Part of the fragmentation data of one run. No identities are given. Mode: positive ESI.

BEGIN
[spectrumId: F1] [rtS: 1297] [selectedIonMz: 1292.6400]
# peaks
• 974.4202 → 999;
• 1254.7728 → 256;
• 1261.3926 → 224;
• 938.5171 → 205;
• 852.4918 → 173;
• 1263.0732 → 168;
• 975.1993 → 165;
• 960.4524 → 165;
• 1056.2184 → 145;
• 863.1832 → 126;
• 1210.7322 → 109;
• 1193.4900 → 100;
• 1236.4430 → 85;
• 1248.5564 → 78;
• 504.2896 → 72;
• 1008.2932 → 67;
• 1009.4601 → 56;
• 1123.6361 → 52;
• 1090.7787 → 42
END

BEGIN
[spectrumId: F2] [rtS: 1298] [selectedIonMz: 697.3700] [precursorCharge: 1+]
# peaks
• 637.4286 → 999;
• 599.5883 → 163;
• 638.5208 → 119;
• 679.4521 → 116;
• 653.5953 → 61;
• 573.6328 → 47;
• 652.4072 → 42;
• 512.4363 → 40;
• 639.4536 → 39;
• 325.3052 → 38;
• 641.3926 → 37
END

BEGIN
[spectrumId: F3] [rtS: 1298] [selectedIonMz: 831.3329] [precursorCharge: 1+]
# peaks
• 195.0359 → 999;
• 116.9682 → 470;
• 184.0731 → 470;
• 525.1646 → 110;
• 207.9986 → 88;
• 277.1894 → 45;
• 151.8153 → 44;
• 260.1306 → 41;
• 413.7967 → 40;
• 497.5592 → 40;
• 228.8191 → 38;
• 465.0402 → 38;
• 100.0748 → 35
END

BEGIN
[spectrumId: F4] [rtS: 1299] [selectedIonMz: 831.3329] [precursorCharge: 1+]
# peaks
• 194.9363 → 999;
• 813.6208 → 165;
• 646.4792 → 124;
• 645.5452 → 104;
• 812.5031 → 79;
• 743.5353 → 43;
• 772.5372 → 42;
• 744.5623 → 34
END

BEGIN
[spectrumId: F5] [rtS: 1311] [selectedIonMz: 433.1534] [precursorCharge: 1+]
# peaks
• 335.1406 → 999;
• 377.0782 → 744;
• 320.9696 → 360;
• 279.0529 → 252;
• 271.1678 → 127;
• 322.8919 → 92;
• 215.1129 → 91;
• 244.9208 → 55;
• 415.3704 → 48;
• 223.0732 → 47
END

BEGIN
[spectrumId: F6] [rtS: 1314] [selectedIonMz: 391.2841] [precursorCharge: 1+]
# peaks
• 279.1246 → 999;
• 148.9459 → 972;
• 113.0963 → 328;
• 260.9918 → 237;
• 167.0359 → 217;
• 251.0223 → 217;
• 373.3242 → 97;
• 279.9335 → 37
END

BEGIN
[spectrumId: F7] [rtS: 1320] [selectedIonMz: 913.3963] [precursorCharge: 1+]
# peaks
• 653.6464 → 999;
• 895.6351 → 697;
• 825.6240 → 642;
• 828.5460 → 549;
• 728.7603 → 458;
• 870.3064 → 403;
• 826.5491 → 331;
• 881.7507 → 310;
• 727.6046 → 279;
• 583.4295 → 261;
• 605.8107 → 259;
• 631.9232 → 241;
• 876.8876 → 238;
• 894.6300 → 228;
• 659.4814 → 224;
• 854.6390 → 223;
• 827.5278 → 216;
• 636.2749 → 202;
• 629.3733 → 201;
• 823.9607 → 200;
• 710.7319 → 195;
• 549.5802 → 192
END

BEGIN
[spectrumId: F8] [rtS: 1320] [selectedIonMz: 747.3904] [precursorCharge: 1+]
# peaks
• 184.0732 → 999;
• 463.2200 → 270;
• 465.2339 → 118;
• 185.0771 → 112;
• 124.9366 → 107;
• 461.1740 → 66;
• 708.8519 → 53;
• 399.7810 → 46;
• 221.9638 → 44;
• 277.1140 → 43;
• 594.0757 → 41;
• 271.9716 → 40;
• 412.0381 → 39
END

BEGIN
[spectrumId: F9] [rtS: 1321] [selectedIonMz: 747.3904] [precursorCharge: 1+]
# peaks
• 729.5120 → 999;
• 649.6602 → 431;
• 606.6635 → 417;
• 730.6476 → 379;
• 463.3318 → 376;
• 184.0250 → 250;
• 604.6449 → 233;
• 562.6154 → 202;
• 465.3927 → 201;
• 687.5145 → 161;
• 688.4835 → 156;
• 185.0761 → 143;
• 738.7312 → 134;
• 712.2648 → 133;
• 545.5317 → 122;
• 711.3959 → 101;
• 360.3510 → 99;
• 660.3724 → 96;
• 670.1530 → 95;
• 684.4440 → 90;
• 691.1505 → 89;
• 630.6662 → 89
END

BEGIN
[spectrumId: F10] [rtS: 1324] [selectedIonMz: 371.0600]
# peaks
• 328.9289 → 999;
• 355.0768 → 490;
• 259.1079 → 434;
• 353.1477 → 268;
• 194.9744 → 234;
• 128.9958 → 146;
• 241.0580 → 138;
• 146.9663 → 126;
• 294.9871 → 118;
• 311.1014 → 98;
• 106.1457 → 64;
• 309.3571 → 51;
• 325.2514 → 50;
• 269.0282 → 44;
• 110.9975 → 44;
• 329.9279 → 43;
• 326.2904 → 39;
• 282.2704 → 33;
• 352.3273 → 33;
• 354.2834 → 32
END

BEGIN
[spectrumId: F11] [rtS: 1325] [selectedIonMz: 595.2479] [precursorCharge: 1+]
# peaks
• 577.3280 → 999;
• 578.3411 → 334;
• 454.4344 → 201;
• 535.1850 → 168;
• 521.2812 → 162;
• 539.2387 → 160;
• 195.0749 → 139;
• 549.5988 → 137;
• 559.4633 → 125;
• 488.1714 → 117;
• 550.4404 → 115;
• 401.4788 → 112;
• 465.3478 → 102;
• 551.2552 → 99;
• 519.3573 → 96;
• 532.2743 → 88;
• 523.3963 → 87;
• 501.2980 → 82;
• 537.5369 → 75;
• 538.2432 → 71;
• 518.2238 → 70;
• 505.6908 → 67
END

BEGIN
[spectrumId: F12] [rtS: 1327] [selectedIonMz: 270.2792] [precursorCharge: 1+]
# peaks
• 158.1310 → 999;
• 252.1873 → 331;
• 253.1392 → 274;
• 234.1970 → 31
END

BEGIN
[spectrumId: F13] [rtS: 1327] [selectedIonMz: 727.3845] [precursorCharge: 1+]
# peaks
• 669.3307 → 999;
• 613.2678 → 764;
• 369.1830 → 341;
• 184.0732 → 313;
• 557.2053 → 184;
• 607.5645 → 157;
• 629.5356 → 89;
• 270.2767 → 81;
• 219.1724 → 71;
• 533.0616 → 60;
• 163.8107 → 52;
• 606.5192 → 52;
• 103.8946 → 51;
• 323.1731 → 50;
• 313.8564 → 49;
• 485.6826 → 48;
• 192.1289 → 47;
• 605.7750 → 43;
• 306.9622 → 42;
• 340.3734 → 42;
• 487.7898 → 42;
• 118.0475 → 42
END

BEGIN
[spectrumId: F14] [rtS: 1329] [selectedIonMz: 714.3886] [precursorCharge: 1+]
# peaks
• 613.2691 → 999;
• 669.3318 → 945;
• 369.1830 → 549;
• 557.2064 → 323;
• 313.1201 → 111;
• 181.0260 → 44;
• 283.1093 → 43
END

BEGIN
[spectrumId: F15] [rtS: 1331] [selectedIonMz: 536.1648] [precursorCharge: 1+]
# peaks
• 299.0622 → 999;
• 281.0515 → 788;
• 149.0450 → 699;
• 344.9765 → 342;
• 184.0734 → 259;
• 415.0374 → 187;
• 167.0556 → 143;
• 359.0291 → 136;
• 221.0845 → 127;
• 104.1071 → 117;
• 223.0636 → 97;
• 341.0185 → 87;
• 225.0430 → 86;
• 326.9664 → 86;
• 239.0952 → 67;
• 147.0656 → 52;
• 173.0810 → 35;
• 355.0695 → 30
END

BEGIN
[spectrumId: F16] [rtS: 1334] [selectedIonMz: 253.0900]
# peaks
• 235.2117 → 999;
• 211.0227 → 675;
• 195.0450 → 361;
• 217.2224 → 323;
• 193.1348 → 176;
• 207.1524 → 144;
• 197.1508 → 80;
• 169.1365 → 61;
• 236.2105 → 55;
• 135.1644 → 52;
• 179.2096 → 48;
• 137.1584 → 45;
• 225.2236 → 42;
• 234.2353 → 40;
• 175.1629 → 35;
• 123.1556 → 31
END

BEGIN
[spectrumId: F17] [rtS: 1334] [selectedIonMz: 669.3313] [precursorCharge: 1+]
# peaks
• 369.1830 → 999;
• 613.2692 → 905;
• 557.2065 → 553;
• 669.3318 → 401;
• 313.1202 → 311;
• 181.0260 → 185;
• 283.1095 → 119;
• 245.0938 → 80;
• 501.1443 → 48;
• 383.1987 → 34;
• 339.1718 → 30
END

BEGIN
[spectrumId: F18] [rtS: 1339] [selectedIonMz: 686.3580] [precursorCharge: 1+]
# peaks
• 184.0731 → 999;
• 361.0263 → 260;
• 359.0281 → 242;
• 343.0149 → 180;
• 341.0177 → 170;
• 149.0448 → 161;
• 355.0692 → 157;
• 357.0681 → 145;
• 221.0837 → 124;
• 360.0282 → 117;
• 225.0427 → 114;
• 431.0865 → 89;
• 239.0952 → 68;
• 342.0196 → 68;
• 285.0106 → 67;
• 487.2781 → 64;
• 299.0595 → 59;
• 356.0709 → 55;
• 223.0808 → 54;
• 395.3193 → 47;
• 287.0059 → 47;
• 100.1122 → 40
END

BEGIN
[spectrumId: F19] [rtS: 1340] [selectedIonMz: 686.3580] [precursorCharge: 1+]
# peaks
• 431.0719 → 999;
• 669.4380 → 951;
• 429.0360 → 383;
• 430.1087 → 343;
• 546.3121 → 321;
• 668.3029 → 255;
• 545.3972 → 207;
• 183.9721 → 183;
• 354.9408 → 168;
• 342.9665 → 134;
• 340.8976 → 112;
• 357.0563 → 109;
• 623.4670 → 106;
• 432.1131 → 102;
• 341.9254 → 101;
• 641.1025 → 90;
• 627.6353 → 88;
• 371.0363 → 78;
• 355.9958 → 71;
• 605.5366 → 63;
• 628.3665 → 53;
• 630.3470 → 43
END

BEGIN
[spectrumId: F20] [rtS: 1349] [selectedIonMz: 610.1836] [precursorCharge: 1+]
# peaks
• 184.0734 → 999;
• 285.0099 → 608;
• 355.0701 → 537;
• 221.0843 → 345;
• 149.0450 → 273;
• 299.0620 → 243;
• 185.0770 → 187;
• 281.0514 → 181;
• 400.9851 → 165;
• 239.0950 → 162;
• 418.9956 → 102;
• 266.9991 → 98;
• 344.9770 → 90;
• 167.0555 → 53;
• 341.3061 → 50;
• 225.0435 → 45;
• 124.9998 → 44;
• 415.0373 → 38;
• 186.0780 → 37
END

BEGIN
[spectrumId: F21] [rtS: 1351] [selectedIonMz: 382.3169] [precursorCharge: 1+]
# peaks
• 103.0785 → 999;
• 175.0878 → 544;
• 364.3318 → 346;
• 337.2604 → 344;
• 365.3723 → 101;
• 322.2600 → 65;
• 290.2538 → 51;
• 346.3394 → 37;
• 319.3339 → 30
END

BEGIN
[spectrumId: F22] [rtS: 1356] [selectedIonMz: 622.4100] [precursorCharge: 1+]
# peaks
• 184.0434 → 999;
• 578.4632 → 834;
• 577.4773 → 200;
• 604.3299 → 81;
• 481.3783 → 75;
• 562.4052 → 44;
• 576.4045 → 42
END

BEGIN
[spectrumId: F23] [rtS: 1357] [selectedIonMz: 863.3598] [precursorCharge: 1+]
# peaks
• 669.3833 → 999;
• 195.0575 → 131;
• 845.5608 → 117;
• 678.6021 → 79;
• 776.5648 → 48;
• 656.7661 → 39;
• 677.7545 → 38
END

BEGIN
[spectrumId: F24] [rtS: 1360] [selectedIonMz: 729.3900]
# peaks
• 653.2834 → 999;
• 547.4390 → 881;
• 671.4183 → 599;
• 546.3972 → 473;
• 711.5210 → 355;
• 670.3979 → 235;
• 631.5989 → 66;
• 609.7183 → 64;
• 652.5518 → 64;
• 684.5955 → 61;
• 184.0549 → 56;
• 648.3967 → 56;
• 588.5328 → 52;
• 655.4349 → 49;
• 459.4086 → 41;
• 697.5409 → 40;
• 669.4364 → 37;
• 706.5433 → 36;
• 387.0048 → 36;
• 712.6449 → 35;
• 543.5414 → 31;
• 544.4614 → 31
END

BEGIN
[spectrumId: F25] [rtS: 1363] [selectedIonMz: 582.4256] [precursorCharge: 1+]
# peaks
• 526.1827 → 999;
• 337.0229 → 277;
• 394.0900 → 272;
• 338.0284 → 248;
• 393.0873 → 239;
• 184.0723 → 207;
• 470.1172 → 181;
• 104.1071 → 168;
• 526.2577 → 90;
• 525.1723 → 79;
• 238.7772 → 63;
• 441.3463 → 59;
• 132.9584 → 58;
• 288.2220 → 57;
• 147.1142 → 51;
• 105.9012 → 49;
• 357.0853 → 48;
• 127.1020 → 48
END

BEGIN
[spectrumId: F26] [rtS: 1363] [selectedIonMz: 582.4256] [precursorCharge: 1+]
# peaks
• 524.3640 → 999;
• 526.1907 → 539;
• 564.4156 → 117;
• 525.3098 → 103;
• 537.3936 → 103;
• 441.3795 → 92;
• 519.4287 → 77;
• 527.1974 → 47;
• 501.4031 → 38;
• 565.4962 → 38;
• 552.1499 → 37;
• 371.1816 → 35;
• 522.6123 → 32
END

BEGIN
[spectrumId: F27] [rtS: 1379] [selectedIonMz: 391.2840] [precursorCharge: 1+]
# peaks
• 279.1082 → 999;
• 148.9645 → 884;
• 113.0867 → 356;
• 166.9520 → 184;
• 261.1358 → 166;
• 71.1034 → 137;
• 195.0614 → 90;
• 373.2770 → 72;
• 285.2867 → 51;
• 132.9747 → 30
END

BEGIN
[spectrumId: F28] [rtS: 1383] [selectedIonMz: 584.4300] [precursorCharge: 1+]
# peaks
• 567.4231 → 999;
• 526.3982 → 652;
• 521.4501 → 595;
• 566.3932 → 493;
• 539.4132 → 342;
• 503.4416 → 283;
• 373.2271 → 170;
• 467.5424 → 137;
• 525.5891 → 134;
• 371.2079 → 121;
• 461.3901 → 112;
• 341.3016 → 107;
• 528.2390 → 101;
• 524.7927 → 90;
• 443.4917 → 87;
• 219.1348 → 75;
• 349.1785 → 75;
• 538.4636 → 72;
• 576.2994 → 71;
• 254.9751 → 64;
• 441.4043 → 61;
• 568.0613 → 61
END

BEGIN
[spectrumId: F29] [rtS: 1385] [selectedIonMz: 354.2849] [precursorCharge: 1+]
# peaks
• 103.0597 → 999;
• 175.0328 → 679;
• 337.2260 → 398;
• 336.3062 → 118;
• 267.0323 → 41;
• 309.0796 → 37
END

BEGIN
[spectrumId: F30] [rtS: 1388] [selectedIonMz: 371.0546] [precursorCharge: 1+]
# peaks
• 328.9969 → 999;
• 259.1521 → 463;
• 355.1029 → 426;
• 353.2818 → 280;
• 195.0695 → 238;
• 311.2102 → 227;
• 129.0233 → 178;
• 241.1322 → 141;
• 146.9775 → 138;
• 295.0449 → 123;
• 309.3116 → 83;
• 354.3027 → 44;
• 106.1271 → 42;
• 326.2748 → 42;
• 268.3244 → 39;
• 203.0957 → 39;
• 282.2634 → 39;
• 269.0513 → 31;
• 330.1660 → 30
END

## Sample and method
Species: Mus musculus
Acquired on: LTQ Orbitrap Velos
Study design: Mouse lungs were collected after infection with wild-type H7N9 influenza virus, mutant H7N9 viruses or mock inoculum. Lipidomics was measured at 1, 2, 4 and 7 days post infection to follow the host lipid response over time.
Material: lung
Time: 7 days
Method: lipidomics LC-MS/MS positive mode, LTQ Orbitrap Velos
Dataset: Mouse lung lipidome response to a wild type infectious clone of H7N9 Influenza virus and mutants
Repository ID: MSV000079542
